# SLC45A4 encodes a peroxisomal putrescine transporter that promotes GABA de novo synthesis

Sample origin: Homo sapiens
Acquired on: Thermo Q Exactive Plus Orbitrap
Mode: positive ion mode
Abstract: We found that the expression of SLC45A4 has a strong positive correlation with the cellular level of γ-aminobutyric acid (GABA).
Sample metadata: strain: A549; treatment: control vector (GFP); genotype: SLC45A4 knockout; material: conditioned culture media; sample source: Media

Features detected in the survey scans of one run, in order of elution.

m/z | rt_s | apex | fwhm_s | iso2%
141.113 | 353 | 8.1e4 | 41 | -
159.113 | 353 | 4.8e4 | 8 | -
318.264 | 353 | 4.5e4 | 5 | -
146.092 | 353 | 3.8e4 | 5 | -
595.933 | 354 | 9.8e4 | 9 | -
146.118 | 354 | 6.2e4 | 46 | -
143.118 | 354 | 6.0e4 | 166 | -
376.987 | 354 | 5.2e4 | 4 | -
268.175 | 354 | 4.8e4 | 4 | -
153.102 | 354 | 4.5e4 | 4 | -
121.065 | 354 | 4.2e4 | 3 | -
265.177 | 354 | 1.6e5 | 42 | -
284.163 | 354 | 1.1e5 | 5 | -
559.124 | 354 | 8.7e4 | 7 | -
234.170 | 354 | 8.0e4 | 16 | -
302.101 | 354 | 7.4e4 | 19 | -
75.100 | 354 | 6.8e4 | 45 | -
538.145 | 354 | 5.6e4 | 5 | -
791.210 | 354 | 5.6e4 | 2 | -
592.390 | 354 | 4.7e4 | 6 | -
573.935 | 354 | 1.2e5 | 19 | -
490.270 | 354 | 1.0e5 | 8 | -
184.046 | 354 | 9.9e4 | 45 | -
256.133 | 354 | 6.2e4 | 5 | -
557.916 | 354 | 4.9e4 | 14 | -
146.081 | 354 | 4.8e4 | 13 | -
94.066 | 354 | 4.4e4 | 12 | -
157.974 | 355 | 1.2e5 | 50 | -
775.240 | 355 | 1.2e5 | 5 | -
392.171 | 355 | 1.2e5 | 7 | -
570.940 | 355 | 8.7e4 | 19 | -
202.001 | 355 | 6.9e4 | 49 | -
204.052 | 355 | 6.8e4 | 13 | -
141.983 | 355 | 6.8e4 | 51 | -
313.154 | 355 | 5.5e4 | 6 | -
159.970 | 355 | 5.3e4 | 49 | -
238.165 | 355 | 4.6e4 | 3 | -
72.081 | 355 | 4.1e4 | 3 | -
501.181 | 355 | 1.6e5 | 4 | -
237.091 | 355 | 1.1e5 | 7 | -
573.911 | 355 | 7.0e4 | 13 | -
157.170 | 355 | 6.6e4 | 49 | -
530.116 | 355 | 6.3e4 | 5 | -
267.181 | 355 | 6.1e4 | 2 | -
145.097 | 355 | 6.0e4 | 10 | -
183.051 | 355 | 5.9e4 | 12 | -
325.197 | 355 | 5.5e4 | 17 | -
797.221 | 355 | 5.4e4 | 4 | -
209.138 | 355 | 5.3e4 | 8 | -
117.091 | 355 | 5.0e4 | 2 | -
161.165 | 355 | 5.0e4 | 41 | -
157.050 | 355 | 4.7e4 | 11 | -
457.304 | 355 | 4.2e4 | 3 | -
382.139 | 355 | 1.2e5 | 6 | -
535.883 | 355 | 1.0e5 | 19 | -
358.207 | 355 | 9.7e4 | 15 | -
281.171 | 355 | 7.8e4 | 14 | -
107.071 | 355 | 7.3e4 | 214 | -
270.148 | 355 | 7.3e4 | 6 | -
755.254 | 355 | 7.1e4 | 3 | -
149.081 | 355 | 6.1e4 | 59 | -
241.148 | 355 | 6.0e4 | 21 | -
86.061 | 355 | 5.9e4 | 243 | -
548.364 | 355 | 5.9e4 | 15 | -
975.383 | 355 | 5.7e4 | 2 | -
99.091 | 355 | 5.5e4 | 7 | -
460.275 | 355 | 4.7e4 | 3 | -
512.895 | 355 | 4.1e4 | 4 | -
113.108 | 356 | 1.1e5 | 54 | -
759.266 | 356 | 7.6e4 | 4 | -
438.379 | 356 | 5.1e4 | 4 | -
606.369 | 356 | 5.1e4 | 6 | -
310.222 | 356 | 4.7e4 | 12 | -
377.129 | 356 | 4.6e4 | 3 | -
129.102 | 356 | 1.9e5 | 21 | -
224.128 | 356 | 1.2e5 | 49 | -
112.112 | 356 | 1.1e5 | 29 | -
556.909 | 356 | 9.7e4 | 17 | -
327.153 | 356 | 8.5e4 | 7 | -
345.231 | 356 | 8.2e4 | 4 | -
127.123 | 356 | 7.9e4 | 42 | -
185.021 | 356 | 7.7e4 | 48 | -
161.081 | 356 | 6.7e4 | 140 | -
576.910 | 356 | 6.1e4 | 14 | -
182.081 | 356 | 5.4e4 | 7 | -
480.204 | 356 | 5.3e4 | 4 | -
222.113 | 356 | 5.3e4 | 17 | -
441.152 | 356 | 5.3e4 | 4 | -
474.291 | 356 | 5.0e4 | 7 | -
463.119 | 356 | 4.8e4 | 2 | -
460.312 | 356 | 4.7e4 | 10 | -
178.072 | 356 | 4.4e4 | 8 | -
338.048 | 356 | 4.3e4 | 5 | -
540.331 | 356 | 4.2e4 | 3 | -
588.959 | 356 | 1.5e5 | 18 | -
198.097 | 356 | 1.1e5 | 11 | -
295.025 | 356 | 9.6e4 | 8 | -
416.249 | 356 | 9.1e4 | 10 | -
327.133 | 356 | 9.0e4 | 5 | -
496.178 | 356 | 7.6e4 | 4 | -
